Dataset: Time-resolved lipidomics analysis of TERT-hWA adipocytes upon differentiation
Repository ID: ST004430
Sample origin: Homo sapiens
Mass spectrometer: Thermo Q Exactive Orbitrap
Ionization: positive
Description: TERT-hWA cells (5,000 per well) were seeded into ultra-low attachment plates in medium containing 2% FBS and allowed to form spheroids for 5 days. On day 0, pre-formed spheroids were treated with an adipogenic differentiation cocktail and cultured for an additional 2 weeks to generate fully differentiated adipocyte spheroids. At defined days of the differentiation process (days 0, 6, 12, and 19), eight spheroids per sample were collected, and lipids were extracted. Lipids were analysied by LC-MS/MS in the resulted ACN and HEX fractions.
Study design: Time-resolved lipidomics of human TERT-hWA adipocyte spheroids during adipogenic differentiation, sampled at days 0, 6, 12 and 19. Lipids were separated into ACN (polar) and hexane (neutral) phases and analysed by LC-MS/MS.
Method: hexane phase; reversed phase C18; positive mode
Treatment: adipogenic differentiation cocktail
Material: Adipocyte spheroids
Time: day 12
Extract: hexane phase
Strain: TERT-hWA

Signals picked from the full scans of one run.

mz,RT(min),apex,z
472.827,2.88,1.9e4,-
512.416,2.92,3.6e5,1
388.271,2.92,1.2e5,-
648.469,2.92,9.7e4,-
398.290,2.92,9.5e4,-
412.342,2.92,6.4e4,-
384.311,2.92,6.3e4,-
426.322,2.92,4.2e4,-
315.232,2.92,1.8e4,-
510.401,2.96,7.3e4,-
571.462,2.96,6.6e4,-
258.980,2.96,4.3e4,-
254.824,2.96,2.0e4,-
283.890,2.96,1.4e4,-
364.306,3.01,2.7e5,1
604.443,3.01,1.9e5,1
430.317,3.01,1.4e5,-
386.291,3.01,1.1e5,-
463.131,3.01,9.1e4,1
392.337,3.01,7.5e4,-
544.385,3.01,6.8e4,-
368.316,3.01,3.0e4,-
290.233,3.01,2.0e4,-
350.291,3.01,1.9e4,-
414.322,3.05,4.1e5,1
407.270,3.05,2.5e5,-
323.222,3.05,1.0e5,-
366.264,3.05,3.9e4,-
432.281,3.05,1.6e4,-
466.375,3.10,9.9e4,-
306.243,3.10,8.5e4,1
500.359,3.10,8.4e4,-
321.206,3.10,4.1e4,-
746.563,3.10,2.4e4,-
352.233,3.10,2.4e4,-
454.328,3.10,1.7e4,-
560.417,3.14,3.3e5,1
334.332,3.14,2.7e5,-
508.189,3.14,2.0e5,1
480.158,3.14,1.2e5,1
378.337,3.14,3.1e4,-
370.129,3.14,2.2e4,-
289.274,3.19,1.8e5,-
329.245,3.19,1.3e5,-
320.280,3.19,1.1e5,-
363.311,3.19,1.1e5,-
530.369,3.19,9.3e4,-
348.311,3.19,8.9e4,-
289.253,3.19,6.6e4,-
336.290,3.19,5.9e4,-
297.279,3.19,4.5e4,-
303.253,3.19,4.4e4,-
313.214,3.19,3.8e4,-
273.221,3.19,3.3e4,-
540.413,3.19,2.5e4,-
299.350,3.19,2.4e4,-
432.838,3.19,2.0e4,-
306.301,3.23,2.2e5,1
342.337,3.23,6.4e4,-
319.285,3.27,2.2e5,1
456.333,3.27,1.0e5,-
422.348,3.27,8.9e4,-
335.335,3.27,5.6e4,-
432.369,3.27,4.0e4,-
352.321,3.27,2.9e4,-
341.267,3.27,2.9e4,-
629.503,3.27,2.1e4,-
282.191,3.27,1.9e4,-
450.322,3.32,1.2e5,1
253.180,3.32,9.0e4,-
362.853,3.32,5.5e4,-
376.270,3.32,5.3e4,-
404.301,3.32,4.8e4,-
427.246,3.32,3.5e4,-
298.237,3.32,2.1e4,-
394.260,3.32,1.9e4,-
550.844,3.32,1.9e4,-
293.174,3.32,1.7e4,-
348.140,3.32,1.6e4,-
281.843,3.32,1.5e4,-
422.290,3.36,6.5e4,-
290.277,3.36,3.9e4,-
405.264,3.36,3.7e4,-
521.328,3.36,1.9e4,-
293.211,3.36,1.7e4,-
275.258,3.41,3.8e5,1
292.285,3.41,3.4e5,1
297.241,3.41,1.3e5,-
412.306,3.41,9.7e4,-
311.256,3.41,7.4e4,-
418.317,3.41,7.4e4,-
356.316,3.41,4.3e4,-
390.300,3.41,3.7e4,-
401.411,3.41,2.6e4,-
364.850,3.41,1.7e4,-
420.333,3.45,2.3e5,-
254.248,3.45,2.1e5,-
378.322,3.45,1.2e5,-
448.364,3.45,9.3e4,-
500.395,3.45,8.1e4,-
371.102,3.45,2.9e4,-
406.353,3.45,2.9e4,-
446.349,3.49,5.8e4,-
466.411,3.49,3.9e4,-
604.791,3.49,1.9e4,-
340.212,3.49,1.8e4,-
452.338,3.54,2.4e5,1
429.262,3.54,1.1e5,1
389.269,3.54,5.3e4,-
424.306,3.54,3.1e4,-
683.367,3.54,2.6e4,-
436.364,3.54,2.1e4,-
510.437,3.54,1.7e4,-
315.253,3.58,3.6e5,-
332.280,3.58,2.3e5,-
337.235,3.58,1.5e5,-
333.300,3.58,1.1e5,-
456.230,3.58,1.0e5,1
356.353,3.58,7.4e4,-
411.172,3.58,4.7e4,-
314.196,3.58,2.7e4,-
456.369,3.63,9.5e4,-
368.280,3.63,8.1e4,-
396.311,3.63,5.5e4,-
362.363,3.63,3.1e4,-
388.254,3.63,2.0e4,-
436.262,3.67,2.1e5,1
394.296,3.67,2.9e4,-
428.280,3.67,2.6e4,-
329.361,3.67,2.5e4,-
283.226,3.67,1.7e4,-
317.886,3.67,1.7e4,-
476.317,3.72,1.3e5,1
395.356,3.72,9.5e4,-
422.385,3.72,9.3e4,-
391.204,3.72,7.8e4,-
654.333,3.72,4.7e4,-
334.295,3.72,4.5e4,-
362.327,3.72,3.7e4,-
418.810,3.72,2.1e4,-
716.553,3.76,3.4e4,-
335.255,3.76,2.5e4,-
469.362,3.76,1.9e4,-
357.356,3.76,1.8e4,-
468.332,3.80,1.8e5,-
328.358,3.80,1.1e5,-
285.221,3.80,3.8e4,-
328.082,3.80,2.4e4,-
290.867,3.85,1.2e5,-
672.526,3.85,7.3e4,-
311.295,3.85,6.6e4,-
377.327,3.85,4.6e4,-
428.199,3.85,4.2e4,-
299.258,3.85,3.0e4,-
318.243,3.85,2.6e4,-
384.311,3.89,3.7e5,1
446.348,3.89,3.3e5,1
460.363,3.89,2.8e5,1
474.379,3.89,2.5e5,-
477.243,3.89,2.1e5,-
488.395,3.89,2.0e5,-
412.343,3.89,1.5e5,-
369.125,3.89,1.4e5,-
439.383,3.89,1.3e5,-
450.282,3.89,1.1e5,-
475.376,3.89,8.9e4,-
356.910,3.89,8.8e4,-
682.364,3.89,8.6e4,-
430.841,3.89,7.1e4,-
259.206,3.89,5.5e4,-
285.335,3.89,5.4e4,-
290.284,3.89,5.1e4,-
332.207,3.89,5.0e4,-
303.232,3.89,4.9e4,-
276.119,3.89,4.8e4,-
309.204,3.89,4.8e4,-
259.123,3.89,4.6e4,-
287.154,3.89,4.3e4,-
284.267,3.89,4.3e4,-
284.186,3.89,4.0e4,-
482.856,3.89,3.8e4,-
332.331,3.89,3.6e4,-
423.387,3.89,3.4e4,-
318.191,3.89,3.3e4,-
254.196,3.89,3.2e4,-
261.222,3.89,2.8e4,-
378.358,3.94,1.7e5,1
404.265,3.94,1.5e5,-
288.922,3.94,1.5e5,-
304.895,3.94,1.3e5,-
270.279,3.94,1.3e5,-
483.409,3.94,1.2e5,-
628.500,3.94,1.2e5,1
474.343,3.94,1.1e5,-
351.330,3.94,9.4e4,-
424.897,3.94,5.4e4,-
325.272,3.94,5.3e4,-
281.248,3.94,5.0e4,-
536.166,3.94,4.9e4,-
444.288,3.94,4.8e4,-
